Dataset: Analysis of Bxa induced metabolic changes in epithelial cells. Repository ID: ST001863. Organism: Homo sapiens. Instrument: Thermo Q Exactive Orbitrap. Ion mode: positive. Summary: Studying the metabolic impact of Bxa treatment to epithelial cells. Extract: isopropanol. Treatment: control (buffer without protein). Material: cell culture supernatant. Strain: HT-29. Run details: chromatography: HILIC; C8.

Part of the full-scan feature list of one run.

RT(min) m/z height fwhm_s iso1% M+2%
7.56 516.210 3.4e4 3 - -
7.56 584.197 3.3e4 3 - -
7.56 513.124 3.2e4 4 - -
7.56 315.127 2.2e4 7 - -
7.56 606.344 1.9e4 3 32 -
7.56 306.075 1.4e5 4 7 -
7.56 442.050 2.9e4 4 - -
7.56 374.063 2.6e4 4 - -
7.56 581.111 2.3e4 4 - -
7.56 628.326 2.3e4 3 27 -
7.57 120.081 3.2e4 15 - -
7.58 134.117 2.5e4 3 - -
7.59 162.076 6.0e4 3 7 -
7.59 192.061 3.1e4 3 - -
7.59 165.113 2.6e4 7 - -
7.59 148.097 4.0e4 4 - -
7.60 166.086 8.2e4 3 10 -
7.60 363.930 3.7e4 6 - -
7.60 399.251 2.4e4 9 - -
7.60 260.186 1.5e5 3 13 -
7.60 379.249 2.6e4 4 36 -
7.60 567.893 2.3e4 5 - -
7.61 196.170 1.9e5 5 - -
7.61 171.084 1.7e5 3 9 -
7.61 702.864 1.1e5 5 12 -
7.61 614.341 4.7e4 3 30 -
7.61 294.155 2.9e4 9 - -
7.62 634.877 1.6e5 5 10 5
7.62 546.354 9.8e4 3 31 5
7.62 770.851 8.4e4 4 15 -
7.62 552.403 3.1e4 3 30 -
7.62 104.071 2.6e4 3 - -
7.62 330.301 2.5e4 8 - -
7.62 482.406 2.3e4 7 - -
7.63 150.058 4.2e4 16 - -
7.63 353.117 3.3e4 10 - -
7.63 499.905 2.9e4 6 - -
7.63 300.905 2.6e4 4 - -
7.63 526.432 1.9e4 8 - -
7.63 588.437 1.9e4 3 33 -
7.64 152.071 1.8e5 7 9 -
7.64 172.094 1.7e5 5 - -
7.64 102.128 7.4e4 7 - -
7.64 566.455 3.6e4 3 38 -
7.64 250.178 3.3e4 6 - -
7.64 142.948 3.1e4 5 - -
7.64 134.060 2.3e4 7 - -
7.64 436.880 2.1e4 3 - -
7.64 83.060 1.9e4 6 - -
7.64 74.096 1.1e5 9 4 -
7.64 164.930 6.0e4 5 - -
7.64 232.917 3.4e4 4 - -
7.64 322.887 2.3e4 4 - -
7.65 144.982 6.6e4 7 - -
7.65 146.980 3.5e4 7 - -
7.65 171.185 3.0e4 10 - -
7.65 228.196 2.0e4 11 - -
7.65 316.321 1.1e5 8 20 -
7.65 544.338 4.0e4 3 22 -
7.65 553.944 3.4e4 2 - -
7.65 262.180 3.4e4 8 17 -
7.65 621.931 2.3e4 2 - -
7.65 100.112 2.3e4 9 - -
7.65 164.128 2.2e4 6 - -
7.66 349.981 8.5e4 2 11 -
7.66 417.969 8.4e4 2 8 -
7.66 514.875 8.1e4 2 - -
7.66 485.956 5.6e4 2 11 -
7.66 582.863 4.5e4 2 - -
7.66 650.850 3.1e4 2 - -
7.66 718.838 2.1e4 2 - -
7.66 438.379 2.0e4 7 - -
7.67 378.901 1.6e5 2 7 6
7.67 446.888 1.5e5 2 6 6
7.67 310.913 1.2e5 2 - -
7.67 522.356 8.2e4 3 30 -
7.67 313.999 5.8e4 2 - -
7.67 501.930 4.8e4 2 - -
7.67 247.129 4.6e4 3 - -
7.67 550.387 4.3e4 3 31 -
7.67 272.186 3.2e4 3 - -
7.67 383.042 2.6e4 2 - -
7.67 569.918 2.4e4 2 - -
7.67 572.370 2.2e4 3 36 -
7.67 666.824 2.2e4 2 - -
7.67 405.024 1.9e4 1 - -
7.67 174.938 1.4e5 3 - -
7.67 365.955 1.1e5 2 - -
7.67 106.951 7.9e4 2 - -
7.67 433.943 7.4e4 2 - -
7.67 178.024 7.4e4 3 - -
7.67 530.850 6.3e4 2 - -
7.67 361.060 2.9e4 2 - -
7.67 598.837 2.8e4 2 - -
7.67 300.004 2.5e4 2 - -
7.67 538.387 2.1e4 3 35 -
7.67 420.998 2.0e4 1 - -
7.68 394.875 1.6e5 2 6 15
7.68 462.862 1.1e5 2 7 13
7.68 84.044 8.7e4 3 - -
7.68 449.917 7.8e4 2 - -
7.68 546.824 5.1e4 2 - -
7.68 517.904 4.3e4 2 - -
7.68 377.034 3.6e4 2 - -
7.68 614.811 3.2e4 2 - -
7.68 180.904 3.1e4 2 - -
7.68 399.016 2.8e4 2 - -
7.68 585.892 2.3e4 2 - -
7.68 588.343 2.0e4 2 - -
7.68 326.887 1.6e5 2 6 11
7.68 478.836 1.3e5 2 6 18
7.68 381.929 1.1e5 2 - -
7.68 533.878 4.3e4 2 - -
7.68 630.785 3.3e4 2 - -
7.68 156.042 3.0e4 5 - -
7.68 617.840 2.7e4 2 - -
7.68 601.866 2.5e4 1 - -
7.68 393.008 2.4e4 2 - -
7.68 414.990 2.0e4 2 - -
7.68 480.345 1.9e4 3 - -
7.69 410.849 2.0e5 3 6 26
7.69 397.903 1.2e5 2 6 19
7.69 465.891 8.2e4 2 - -
7.69 562.797 6.6e4 2 - -
7.69 549.852 4.6e4 2 - -
7.69 646.759 3.7e4 2 - -
7.69 494.810 1.8e5 2 5 29
7.69 193.998 9.9e4 4 - -
7.69 413.877 9.6e4 2 8 24
7.69 578.772 8.3e4 3 - -
7.69 481.865 8.0e4 2 9 24
7.69 196.878 3.7e4 8 - -
7.69 565.826 3.7e4 2 - -
7.69 580.770 2.4e4 3 - -
7.69 730.720 2.4e4 2 - -
7.69 633.814 2.3e4 2 - -
7.69 649.788 2.2e4 2 - -
7.69 386.995 2.2e4 4 - -
7.70 345.890 1.3e5 2 8 32
7.70 497.839 5.9e4 2 - -
7.70 662.733 5.0e4 2 - -
7.70 429.851 3.7e4 2 - -
7.70 581.800 3.5e4 2 - -
7.70 746.694 2.4e4 2 - -
7.70 513.813 2.2e4 2 - -
7.70 664.731 2.0e4 3 - -
7.71 594.745 9.0e4 3 - -
7.71 678.707 5.0e4 2 - -
7.71 596.744 4.3e4 3 - -
7.71 612.718 4.2e4 3 - -
7.71 762.668 2.6e4 2 - -
7.71 680.705 2.5e4 2 - -
7.71 278.870 2.5e4 4 - -
7.71 486.930 2.2e4 3 - -
7.71 778.642 1.9e4 2 - -
7.71 628.691 1.9e4 2 - -
7.71 458.771 1.8e5 2 6 42
7.71 374.809 1.1e5 2 - -
7.71 542.732 9.5e4 2 - -
7.71 610.719 8.5e4 2 - -
7.71 294.844 5.9e4 2 - -
7.71 252.046 5.8e4 6 12 -
7.71 544.730 5.6e4 2 - -
7.71 212.852 5.0e4 5 - -
7.71 376.807 4.2e4 2 - -
7.71 694.681 3.8e4 2 - -
7.71 201.089 3.3e4 7 - -
7.71 626.693 2.7e4 2 - -
7.71 418.943 2.6e4 3 - -
7.71 696.679 2.3e4 2 - -
7.71 210.882 2.1e4 3 - -
7.71 570.356 2.1e4 5 39 -
7.71 568.340 2.1e4 4 - -
7.71 446.793 2.0e4 2 - -
7.72 583.837 8.5e4 4 11 39
7.72 667.798 4.5e4 3 - -
7.72 402.969 3.5e4 4 - -
7.72 651.824 2.7e4 4 - -
7.72 751.759 2.5e4 3 - -
7.72 365.013 2.4e4 4 - -
7.72 767.733 2.1e4 2 - -
7.72 380.987 2.1e4 3 - -
7.72 515.849 1.9e5 3 10 32
7.72 447.862 1.8e5 3 9 34
7.72 531.823 1.0e5 2 7 37
7.72 599.811 1.0e5 3 9 44
7.72 615.785 5.4e4 3 - -
7.72 683.772 3.9e4 3 - -
7.72 606.296 3.0e4 4 27 -
7.72 617.783 2.7e4 3 - -
7.72 174.896 2.2e4 7 - -
7.73 499.876 1.3e5 4 11 28
7.73 604.876 3.2e4 3 - -
7.73 199.973 2.5e4 4 - -
7.73 151.951 2.1e4 4 - -
7.73 669.796 2.1e4 3 - -
7.73 415.914 1.7e5 5 7 22
7.73 436.953 1.7e5 3 9 27
7.73 646.289 9.1e4 3 26 14
7.73 520.915 7.7e4 3 10 31
7.73 567.863 4.1e4 5 - -
7.73 672.864 4.0e4 3 21 43
7.73 608.312 3.2e4 4 - -
7.73 688.838 1.9e4 2 - -
7.74 504.941 1.7e5 3 10 25
7.74 588.902 6.8e4 3 15 34
7.74 656.890 4.6e4 3 12 29
7.74 630.315 3.9e4 4 35 -
7.74 661.955 3.1e4 3 - -
7.74 593.968 2.5e4 3 - -
7.75 182.001 1.4e5 4 5 -
7.75 488.967 1.2e5 4 14 20
7.75 572.928 6.6e4 4 13 31
7.75 577.994 6.3e4 3 19 27
7.75 510.006 5.6e4 3 13 27
7.75 719.342 4.8e4 3 36 -
7.75 645.981 4.1e4 3 - -
7.75 556.954 4.0e4 3 - -
7.75 618.258 2.6e4 3 - -
7.75 729.942 2.3e4 3 - -
7.75 740.851 2.0e4 3 - -
7.75 494.032 1.0e5 3 15 26
7.75 478.058 7.9e4 3 13 -
7.75 546.354 7.4e4 4 - -
7.75 562.020 6.1e4 3 16 21
7.75 703.368 2.9e4 3 34 -
7.75 713.969 2.1e4 3 - -
7.76 181.007 7.6e4 5 14 -
7.76 472.993 7.2e4 3 13 16
7.76 399.940 6.3e4 6 - -
7.76 483.902 6.0e4 6 - -
7.76 546.046 3.6e4 3 - -
7.76 640.916 3.2e4 3 - -
7.76 584.312 3.0e4 4 42 -
7.76 630.007 3.0e4 3 - -
7.76 635.073 2.0e4 3 - -
7.76 247.991 1.1e5 4 - -
7.76 582.296 5.7e4 3 30 -
7.76 462.084 3.3e4 3 - -
7.76 325.089 2.6e4 8 - -
7.76 467.928 2.5e4 4 - -
7.77 315.979 1.8e5 4 6 8
7.77 389.031 1.0e5 4 10 7
7.77 305.070 5.5e4 4 - -
7.77 644.273 5.4e4 3 33 14
7.77 417.872 2.4e4 3 - -
7.77 490.925 2.4e4 3 - -
7.77 457.019 2.3e4 3 - -
7.77 338.976 9.3e4 3 8 19
7.77 717.326 4.5e4 3 35 -
7.77 480.017 3.2e4 3 - -
7.77 394.952 2.5e4 4 - -
7.77 542.939 2.1e4 3 - -
7.77 232.017 2.0e4 9 - -
7.78 323.002 1.9e5 3 8 14
7.78 333.911 8.6e4 3 - -
7.78 406.964 6.8e4 3 - -
7.78 701.352 5.0e4 3 30 -
7.78 265.923 4.5e4 3 - -
7.78 464.043 4.2e4 3 - -
7.78 474.951 3.4e4 3 - -
7.78 401.898 3.3e4 4 - -
7.78 372.970 2.8e4 4 - -
7.78 548.004 2.4e4 3 - -
7.78 469.886 2.1e4 4 - -
7.78 349.885 2.1e4 3 - -
7.78 485.860 1.9e4 3 - -
7.79 544.338 1.7e5 3 29 -
7.79 390.990 1.0e5 3 9 17
7.79 628.299 5.8e4 3 28 -
7.79 356.996 5.7e4 4 - -
7.79 458.977 3.8e4 3 - -
7.79 307.028 1.8e5 3 9 7
7.79 317.937 1.5e5 4 6 15
7.79 335.014 1.2e5 4 10 8
7.79 548.312 1.1e5 3 25 7
7.79 249.949 8.0e4 4 - -
7.79 510.356 7.8e4 3 28 -
7.79 448.069 3.5e4 3 - -
7.79 532.030 2.6e4 3 - -
7.79 378.978 2.2e4 6 - -
7.79 532.338 2.2e4 3 29 -
7.79 466.001 2.1e4 2 - -
7.79 460.936 2.0e4 3 - -
7.79 533.988 1.9e4 3 - -
7.80 308.986 1.1e5 3 6 13
7.80 375.016 8.7e4 4 8 -
7.80 291.054 6.7e4 4 - -
7.80 341.022 4.0e4 6 - -
7.80 450.027 3.5e4 3 - -
7.80 324.960 3.4e4 3 - -
7.80 385.924 2.8e4 6 - -
7.80 392.948 2.6e4 3 - -
7.80 444.961 2.3e4 3 - -
7.80 443.003 2.2e4 5 - -
7.80 687.336 2.0e4 3 - -
7.80 232.058 1.5e5 3 6 7
7.80 293.012 1.4e5 3 5 8
7.80 376.974 5.5e4 3 - -
7.80 434.053 2.9e4 3 - -
7.80 518.014 2.1e4 3 - -
7.81 150.112 1.8e5 6 7 -
7.81 319.040 1.2e5 6 10 10
7.81 188.068 6.9e4 5 - -
7.81 277.038 6.7e4 3 - -
7.81 361.000 6.5e4 3 - -
7.81 233.975 5.2e4 4 - -
7.81 320.076 2.9e4 4 - -
7.81 359.042 2.7e4 4 - -
7.81 282.120 1.6e5 3 10 14
7.81 172.094 1.2e5 5 - -
7.81 88.039 4.1e4 4 - -
7.81 196.868 3.6e4 4 - -
7.81 345.026 2.9e4 3 - -
7.81 218.001 2.7e4 5 - -
7.81 453.912 2.1e4 5 - -
7.81 428.987 1.9e4 3 - -
7.82 301.963 1.4e5 5 - -
7.82 299.053 5.2e4 6 - -
7.82 164.128 4.6e4 4 - -
7.83 285.989 6.2e4 5 - -
7.83 558.296 5.0e4 3 30 -
7.83 180.894 3.5e4 5 - -
7.83 546.296 3.5e4 4 25 -
7.83 677.295 2.6e4 3 34 -
7.83 675.336 5.7e4 4 34 -
7.83 661.321 5.6e4 3 40 -
7.83 520.340 4.6e4 3 34 -
7.83 508.340 3.0e4 4 - -
7.83 691.310 2.5e4 3 32 -
7.83 369.950 2.3e4 5 - -
7.83 437.207 2.0e4 9 - -
7.83 542.323 1.9e4 3 - -
7.84 618.258 5.7e4 4 35 14
7.84 659.362 5.3e4 4 - -
7.84 645.347 3.8e4 3 28 -
7.84 255.098 1.0e5 4 11 -
7.84 123.055 4.0e4 5 - -
7.84 266.152 3.8e4 9 17 -
7.84 241.204 3.5e4 3 35 -
7.84 510.392 2.5e4 3 - -
7.84 310.913 2.2e4 5 - -
7.85 104.107 3.5e4 3 - -
7.85 180.904 1.9e4 8 - -
7.85 194.154 2.6e4 23 - -
7.86 152.071 1.2e5 9 8 -
7.86 90.977 4.0e4 6 - -
7.86 194.118 2.8e4 8 - -
7.86 378.901 2.6e4 3 - -
7.86 330.301 2.3e4 23 - -
7.87 602.284 1.7e5 4 28 7
7.87 226.952 1.2e5 5 - -
7.87 645.326 3.9e4 2 28 -
7.87 670.271 2.8e4 3 26 -
7.87 727.350 2.1e4 4 32 -
7.87 629.352 5.8e4 2 30 -
7.87 300.004 4.3e4 15 - -
7.87 697.339 3.5e4 2 - -
7.88 148.097 6.8e4 3 - -
7.88 654.297 5.9e4 2 23 -
7.88 244.154 4.9e4 3 - -
7.88 270.156 2.4e4 3 - -
7.88 353.955 1.9e4 8 - -
7.88 100.076 1.9e4 23 - -
7.88 120.102 1.2e5 3 - -
7.88 532.281 7.9e4 4 25 -
7.88 374.995 3.2e4 3 - -
7.88 291.033 2.9e4 6 - -
7.89 301.942 1.1e5 7 6 -
7.89 359.021 5.3e4 8 12 -
7.89 480.959 2.8e4 6 - -
7.89 649.068 2.2e4 6 - -
7.89 530.359 2.0e4 3 33 -
7.90 516.307 9.5e4 4 - -
7.90 396.998 5.8e4 7 - -
7.90 508.377 5.2e4 3 31 -
7.90 217.980 3.0e4 6 - -
7.90 454.077 2.9e4 7 - -
7.90 317.916 2.3e4 4 - -
7.90 464.985 4.4e4 7 - -
7.90 576.015 4.2e4 6 - -
7.90 524.001 3.8e4 5 - -
7.90 160.108 3.5e4 3 - -
7.90 228.196 3.5e4 17 - -
7.90 360.958 3.1e4 4 - -
7.90 167.965 3.0e4 5 - -
7.90 412.972 2.9e4 6 - -
7.90 687.044 2.4e4 5 - -
7.90 532.973 1.9e4 7 - -
7.91 440.040 1.2e5 5 - -
7.91 388.026 1.0e5 4 - -
7.91 276.997 9.4e4 4 - -
7.91 635.031 5.1e4 4 20 13
7.91 275.059 4.2e4 7 - -
7.91 567.044 4.1e4 4 - -
7.91 456.014 4.1e4 4 - -
7.91 402.063 3.8e4 6 - -
7.91 730.087 3.8e4 4 26 -
7.91 504.307 3.7e4 4 29 -
7.91 591.989 3.2e4 5 - -
